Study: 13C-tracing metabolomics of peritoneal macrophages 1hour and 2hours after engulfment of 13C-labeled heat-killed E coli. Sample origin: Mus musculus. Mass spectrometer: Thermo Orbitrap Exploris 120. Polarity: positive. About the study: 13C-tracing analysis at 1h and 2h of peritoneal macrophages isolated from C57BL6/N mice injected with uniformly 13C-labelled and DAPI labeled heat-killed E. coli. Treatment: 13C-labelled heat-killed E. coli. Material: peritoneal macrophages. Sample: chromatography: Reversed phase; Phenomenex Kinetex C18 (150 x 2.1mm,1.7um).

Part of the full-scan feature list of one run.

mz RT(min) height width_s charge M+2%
98.512 1.25 3.2e6 2 - -
89.507 1.25 2.0e6 8 - -
90.526 1.25 2.0e6 1 - -
90.526 1.26 2.1e6 1 - -
158.961 1.26 2.0e6 24 - -
99.512 1.28 1.3e6 11 - -
98.512 1.31 3.4e6 1 1 -
90.526 1.31 2.0e6 2 - -
89.507 1.32 2.0e6 5 - -
84.081 1.32 1.5e6 3 - -
166.086 1.32 1.0e6 18 1 -
98.512 1.33 3.2e6 1 - -
98.512 1.35 3.4e6 3 - -
84.081 1.37 1.5e6 4 - -
98.512 1.38 3.4e6 2 1 -
84.081 1.40 1.5e6 1 - -
84.081 1.41 1.4e6 2 - -
89.507 1.42 1.9e6 2 - -
98.512 1.43 3.3e6 4 - -
90.526 1.43 2.1e6 2 - -
99.512 1.43 1.3e6 1 - -
90.526 1.44 2.0e6 3 - -
98.512 1.44 3.1e6 1 - -
99.512 1.45 1.2e6 2 - -
89.507 1.46 1.9e6 2 - -
84.081 1.46 1.4e6 1 - -
90.526 1.48 1.9e6 2 - -
90.526 1.50 1.9e6 2 - -
98.512 1.51 3.1e6 2 - -
99.512 1.51 1.1e6 1 - -
84.081 1.52 1.4e6 4 - -
99.512 1.53 1.2e6 2 - -
84.081 1.54 1.3e6 6 - -
89.507 1.56 1.6e6 1 - -
99.512 1.56 1.0e6 1 - -
98.512 1.57 2.9e6 3 - -
89.507 1.57 1.6e6 2 - -
99.512 1.57 1.1e6 5 - -
89.507 1.59 1.5e6 2 - -
89.507 1.62 1.5e6 1 - -
90.526 1.63 1.7e6 5 - -
99.512 1.63 1.1e6 4 - -
89.507 1.64 1.6e6 2 - -
84.081 1.65 1.3e6 4 - -
98.512 1.68 3.2e6 6 - -
89.507 1.68 2.0e6 3 - -
110.020 1.68 1.2e6 2 - -
111.020 1.68 1.1e6 3 - -
710.077 1.69 6.7e6 1 1 -
828.089 1.69 5.0e6 1 1 1
827.923 1.69 3.7e6 1 3 -
710.363 1.69 3.0e6 1 1 2
827.756 1.69 1.5e6 1 1 2
679.066 1.69 1.5e6 1 - -
792.077 1.69 1.3e6 1 - -
679.353 1.69 1.1e6 1 - -
791.910 1.69 9.9e5 1 3 -
709.934 1.70 6.8e6 1 1 1
710.220 1.70 4.8e6 1 - -
709.792 1.70 4.8e6 1 1 1
828.423 1.70 3.5e6 1 - -
621.318 1.70 2.3e6 1 - -
621.443 1.70 2.1e6 1 - -
709.649 1.70 1.9e6 1 1 4
621.568 1.70 1.6e6 1 - -
621.193 1.70 1.6e6 1 2 -
710.506 1.70 1.5e6 1 1 7
679.210 1.70 1.4e6 1 - -
678.923 1.70 1.2e6 1 1 -
90.526 1.72 1.5e6 2 - -
205.097 1.72 1.4e6 1 - -
188.071 1.72 1.3e6 1 - -
158.961 1.72 1.1e6 6 - -
84.081 1.73 2.5e6 9 1 -
89.507 1.73 2.1e6 1 - -
90.526 1.74 1.6e6 3 - -
114.092 1.76 5.3e6 1 - -
130.159 1.76 1.1e6 2 - -
782.703 1.77 2.9e6 1 - -
847.843 1.77 2.3e6 2 - -
782.857 1.77 2.2e6 2 - -
847.760 1.77 2.1e6 2 3 -
847.927 1.77 2.0e6 2 - -
782.934 1.77 1.8e6 1 - -
782.780 1.77 1.8e6 2 - -
726.939 1.77 1.7e6 2 - -
924.738 1.77 1.5e6 1 - -
847.677 1.77 1.5e6 2 3 -
726.868 1.77 1.5e6 2 - -
782.625 1.77 1.4e6 2 - -
782.548 1.77 1.3e6 1 - -
727.010 1.77 1.2e6 2 - -
925.194 1.77 1.1e6 1 - -
678.610 1.77 1.1e6 1 - -
848.178 1.77 9.9e5 2 - -
726.796 1.78 1.2e6 2 - -
924.921 1.78 1.2e6 2 - -
783.010 1.78 9.9e5 2 - -
925.012 1.78 1.3e6 1 - -
171.138 1.78 1.3e6 2 - -
